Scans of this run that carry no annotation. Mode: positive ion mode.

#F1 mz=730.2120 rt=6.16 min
#M/Z,Int.
125.000,0.02
184.074,1.00
185.077,0.10
308.296,0.06
310.312,0.03
589.510,0.05
712.576,0.05
728.257,0.02

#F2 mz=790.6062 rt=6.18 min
#M/Z,Int.
184.074,0.04
352.285,0.02
605.548,1.00
649.518,0.10
732.553,0.23

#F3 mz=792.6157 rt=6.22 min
#M/Z,Int.
605.551,0.21
606.554,0.29
607.556,1.00
623.503,0.02
651.525,0.02
734.562,0.03

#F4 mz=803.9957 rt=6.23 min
#M/Z,Int.
120.020,0.05
125.001,0.05
184.074,1.00
350.309,0.06
413.263,0.04
520.294,0.14
520.316,0.06
522.309,0.07
575.509,0.05
587.520,0.10
587.560,0.09
605.547,0.10
605.562,0.10
606.537,0.05
606.566,0.06
607.555,0.30
618.546,0.36
618.572,0.18
621.465,0.11
621.487,0.18
623.584,0.07
623.623,0.12
716.551,0.09
720.534,0.10
745.451,0.06
745.484,0.03
758.538,0.09
758.575,0.15
782.559,0.11
782.579,0.24
783.569,0.37
784.573,0.11
785.656,0.12
786.565,0.23
787.537,0.05
801.071,0.08

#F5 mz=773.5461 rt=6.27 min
#M/Z,Int.
184.075,0.14
336.289,0.07
337.296,0.05
338.279,0.04
339.290,0.34
340.291,0.31
383.258,0.04
384.267,0.05
385.275,0.77
386.276,1.00
388.261,0.47
389.265,0.39
507.304,0.04
588.546,0.07
631.504,0.03
632.512,0.50
755.521,0.08
771.056,0.03

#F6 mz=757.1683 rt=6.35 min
#M/Z,Int.
184.074,1.00
185.077,0.08
262.250,0.10
478.328,0.02
503.333,0.03
504.362,0.03
546.513,0.05
547.519,0.06
558.522,0.11
559.526,0.16
561.531,0.03
571.475,0.03
572.461,0.03
575.501,0.05
576.534,0.16
577.528,0.09
577.551,0.05
597.474,0.03
598.473,0.03
599.495,0.04
603.536,0.09
695.477,0.07
696.469,0.03
712.437,0.03
721.477,0.10
722.479,0.04
732.530,0.09
732.553,0.13
732.586,0.03
733.556,0.17
738.582,0.28
739.593,0.85
740.506,0.03
754.535,0.29
754.601,0.05
755.536,0.22

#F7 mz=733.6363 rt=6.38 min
#M/Z,Int.
125.001,0.05
184.074,1.00
185.077,0.32
186.078,0.02
731.215,0.06

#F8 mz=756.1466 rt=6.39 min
#M/Z,Int.
125.005,0.06
184.074,0.78
185.078,0.06
250.253,0.05
262.252,0.12
546.525,0.07
558.524,0.44
575.504,0.05
576.518,0.10
576.546,0.13
600.504,0.06
601.497,0.06
614.524,0.05
615.516,0.06
738.586,1.00
753.556,0.04
753.607,0.04
754.503,0.06
754.549,0.25

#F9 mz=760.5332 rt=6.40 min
#M/Z,Int.
125.001,0.06
184.074,1.00
185.077,0.46
186.078,0.22
385.274,0.04
758.148,0.10

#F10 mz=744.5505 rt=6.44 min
#M/Z,Int.
184.073,0.07
252.269,0.03
264.269,0.21
282.278,0.02
534.523,0.07
546.525,0.34
548.540,0.04
564.535,0.39
575.502,0.03
582.544,0.07
601.518,0.07
602.523,0.11
603.529,1.00
629.543,0.04
726.588,0.95
744.561,0.94

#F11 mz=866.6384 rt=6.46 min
#M/Z,Int.
184.073,0.09
606.606,0.02
624.623,0.03
626.525,0.02
681.580,1.00
725.548,0.21
767.539,0.04
786.674,0.03
806.497,0.02
808.585,0.92

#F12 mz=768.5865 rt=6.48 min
#M/Z,Int.
184.073,0.02
339.289,0.05
340.293,0.07
341.296,0.04
625.518,0.12
626.522,0.18
627.524,1.00

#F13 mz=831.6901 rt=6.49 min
#M/Z,Int.
184.074,0.19
185.077,0.01
490.270,0.04
546.517,0.01
602.516,0.02
603.525,0.02
632.562,0.01
648.507,0.03
651.640,0.01
726.591,0.02
732.547,0.02
743.540,0.01
744.548,0.04
744.595,0.01
748.583,0.02
758.563,0.01
772.499,0.04
773.564,0.01
773.591,0.02
813.657,0.01
813.695,0.01
831.690,1.00

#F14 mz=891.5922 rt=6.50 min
#M/Z,Int.
264.269,0.09
265.273,0.05
613.608,0.08
630.619,0.04
631.620,0.28
648.625,0.02
649.634,0.11
706.584,0.08
792.672,0.03
793.673,1.00
811.684,0.31
873.630,0.03

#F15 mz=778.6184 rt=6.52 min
#M/Z,Int.
184.074,0.06
264.269,0.03
580.540,0.02
598.555,0.06
605.550,0.04
637.519,1.00
720.557,0.05
760.608,0.15

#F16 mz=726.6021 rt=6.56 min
#M/Z,Int.
236.237,0.06
252.267,0.09
264.268,0.61
282.280,0.05
300.289,0.05
335.259,0.04
336.261,0.06
337.270,0.10
339.289,0.26
340.290,0.05
341.295,0.03
361.274,0.02
362.276,0.04
363.279,0.02
365.267,0.03
387.248,0.02
388.260,0.14
390.276,0.05
391.280,0.03
462.293,0.02
534.519,0.14
546.523,1.00
548.535,0.14
564.536,0.31
585.520,0.38
708.540,0.02

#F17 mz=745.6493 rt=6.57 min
#M/Z,Int.
184.073,0.10
236.237,0.02
252.268,0.02
264.268,0.13
265.271,0.10
535.528,0.07
546.523,0.06
547.527,0.33
549.541,0.05
564.532,0.07
565.538,0.36
583.548,0.04
604.530,0.08
630.551,0.03
727.589,1.00

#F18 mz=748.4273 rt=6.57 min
#M/Z,Int.
184.073,0.07
185.076,0.02
266.284,0.07
279.268,0.07
354.279,0.02
364.260,0.73
385.273,1.00
438.297,0.04
508.282,0.14
607.507,0.48
730.516,0.09
746.136,0.04

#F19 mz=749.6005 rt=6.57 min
#M/Z,Int.
184.073,0.02
266.283,0.05
267.287,0.03
279.268,0.05
280.271,0.04
364.261,0.52
365.265,0.40
385.273,0.79
386.277,1.00
508.281,0.05
509.284,0.10
607.502,0.04
608.511,0.48
731.518,0.09
747.136,0.03

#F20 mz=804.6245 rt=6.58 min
#M/Z,Int.
184.072,0.09
605.549,0.24
619.564,1.00
663.537,0.07
746.566,0.32

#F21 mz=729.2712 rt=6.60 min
#M/Z,Int.
264.269,0.23
265.272,0.13
530.529,0.03
531.531,0.11
548.538,0.12
549.543,0.37
567.554,0.07
710.592,0.11
711.595,1.00

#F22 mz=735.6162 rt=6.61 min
#M/Z,Int.
86.098,0.02
125.000,0.06
184.073,1.00
185.076,0.35
733.226,0.07

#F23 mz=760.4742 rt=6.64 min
#M/Z,Int.
86.098,0.05
125.000,0.12
166.063,0.03
184.073,1.00
184.858,0.09
184.964,0.06
185.065,0.08
185.168,0.07
478.327,0.03
496.339,0.09
504.345,0.04
522.355,0.02
577.516,0.04
758.160,0.25

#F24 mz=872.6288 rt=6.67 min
#M/Z,Int.
184.073,0.18
264.269,0.12
612.609,0.02
614.604,0.02
630.623,0.06
687.614,0.07
687.642,0.03
792.676,1.00
812.467,0.02
812.495,0.06
872.627,0.18

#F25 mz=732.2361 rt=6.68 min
#M/Z,Int.
125.000,0.03
184.073,1.00
185.077,0.09
310.310,0.02
590.511,0.02
590.534,0.02
591.526,0.12
713.605,0.02
714.599,0.07

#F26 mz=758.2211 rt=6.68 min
#M/Z,Int.
125.001,0.02
184.074,1.00
185.077,0.07
740.629,0.05
756.550,0.03

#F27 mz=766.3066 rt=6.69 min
#M/Z,Int.
184.074,0.39
185.077,0.07
186.076,0.09
339.290,0.11
577.540,0.04
625.517,1.00
707.523,0.05

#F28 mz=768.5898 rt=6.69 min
#M/Z,Int.
184.073,0.23
627.534,0.42
760.584,0.74
768.584,1.00

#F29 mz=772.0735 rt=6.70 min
#M/Z,Int.
184.072,0.50
185.075,0.03
262.252,0.16
263.257,0.11
313.273,0.16
337.272,0.11
478.326,0.03
504.338,0.06
505.343,0.02
561.535,0.04
572.536,0.07
573.541,0.27
575.504,0.32
576.555,0.02
577.530,0.06
590.541,0.03
591.551,0.26
592.557,0.04
593.514,0.06
599.493,0.10
600.505,0.12
723.477,0.06
723.502,0.07
724.506,0.09
753.610,0.80
754.611,0.19
760.583,1.00
761.584,0.91
762.589,0.06
763.586,0.05
772.076,0.34

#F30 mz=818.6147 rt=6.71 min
#M/Z,Int.
184.074,0.24
677.549,0.29
760.584,1.00

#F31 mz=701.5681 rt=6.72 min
#M/Z,Int.
121.102,0.02
135.117,0.02
280.266,0.02
292.301,0.04
293.303,0.04
305.284,0.02
306.287,0.02
311.259,0.87
312.262,0.77
313.274,0.50
314.277,0.46
337.274,0.22
338.278,0.25
339.288,0.17
340.293,0.19
362.246,0.07
363.249,0.07
364.261,0.12
365.265,0.10
388.261,0.26
389.265,0.27
390.277,0.46
391.280,0.50
434.265,0.05
435.271,0.06
436.279,0.03
437.286,0.03
465.318,0.02
559.509,0.08
560.512,1.00
683.519,0.12
699.299,0.03

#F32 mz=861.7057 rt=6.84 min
#M/Z,Int.
184.073,0.56
185.076,0.06
577.525,0.04
760.582,1.00
761.592,0.07
762.592,0.04

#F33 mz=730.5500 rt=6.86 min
#M/Z,Int.
184.073,0.04
266.283,0.03
284.294,0.10
302.306,0.02
339.288,0.03
340.291,0.05
341.294,0.05
342.298,0.03
390.267,0.03
391.268,0.03
532.547,0.04
550.555,0.73
568.567,1.00
589.529,0.14
712.604,0.09

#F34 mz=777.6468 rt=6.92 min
#M/Z,Int.
184.072,0.35
361.274,0.10
362.276,0.11
364.261,0.06
365.266,0.04
385.276,0.06
386.278,0.07
387.289,0.84
388.293,1.00
390.276,0.48
391.280,0.35
392.294,0.04
413.304,0.09
414.308,0.15
416.293,0.08
417.297,0.08
510.298,0.05
511.303,0.08
592.568,0.08
635.541,0.05
636.543,0.78
759.548,0.09
775.082,0.04

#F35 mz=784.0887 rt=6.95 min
#M/Z,Int.
125.000,0.03
146.979,0.02
184.073,1.00
185.078,0.03
262.247,0.05
264.265,0.05
574.555,0.05
577.534,0.02
578.507,0.03
586.558,0.07
600.510,0.09
600.570,0.02
603.573,0.03
604.562,0.10
604.595,0.06
628.521,0.02
724.484,0.04
725.498,0.03
765.609,0.05
765.652,0.04
766.621,0.34

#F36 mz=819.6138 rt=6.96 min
#M/Z,Int.
184.073,0.05
633.578,0.12
634.586,1.00
677.550,0.03
678.555,0.41
760.585,0.05
761.585,0.36

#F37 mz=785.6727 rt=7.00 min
#M/Z,Int.
125.000,0.02
184.073,1.00
262.253,0.03
263.256,0.02
587.558,0.10
604.563,0.02
605.572,0.11
767.625,0.37
783.152,0.02

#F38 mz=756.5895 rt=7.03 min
#M/Z,Int.
184.074,0.17
262.254,0.02
263.253,0.03
264.268,0.08
265.274,0.03
282.280,0.04
312.324,0.03
313.275,0.02
558.565,0.04
575.560,0.05
576.570,0.87
594.581,1.00
615.539,0.06
738.619,0.36

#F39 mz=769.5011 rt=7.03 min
#M/Z,Int.
341.305,0.07
342.308,0.06
627.533,0.11
628.536,1.00

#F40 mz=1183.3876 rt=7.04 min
#M/Z,Int.
190.082,0.02
289.151,0.08
402.234,0.03
588.312,0.03
614.331,0.05
713.396,0.03
716.374,0.03
781.494,0.02
803.406,0.03
831.032,0.04
887.578,0.05
888.078,0.02
902.472,0.03
915.494,0.02
937.108,0.09
937.609,0.04
993.647,0.08
994.157,0.04
1014.560,0.04
1050.193,0.08
1050.693,0.05
1087.337,0.06
1087.674,0.07
1113.639,0.02
1120.360,0.28
1120.695,0.30
1123.726,0.07
1124.231,0.04
1139.369,0.04
1139.701,0.05
1161.638,0.02
1173.262,0.11
1173.762,0.07
1177.712,0.09
1178.045,0.08
1183.386,1.00

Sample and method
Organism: Mus musculus
Study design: Lipidomics of plasma, kidney, sciatic nerve and retina from control (db/m) and diabetic (db/db) mice. The study compares diabetic with control animals within each tissue to look at microvascular complications.
Sample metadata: genotype: db/m; material: sciatic nerve; enos background: +/+; health: control
Project: Metabolomics Workbench ST000672 - GNPS - Diabetic Microvascular Plasma/Tissue Comparison (part II)
Tags: Metabolomics Workbench, ST000672, MS analysis
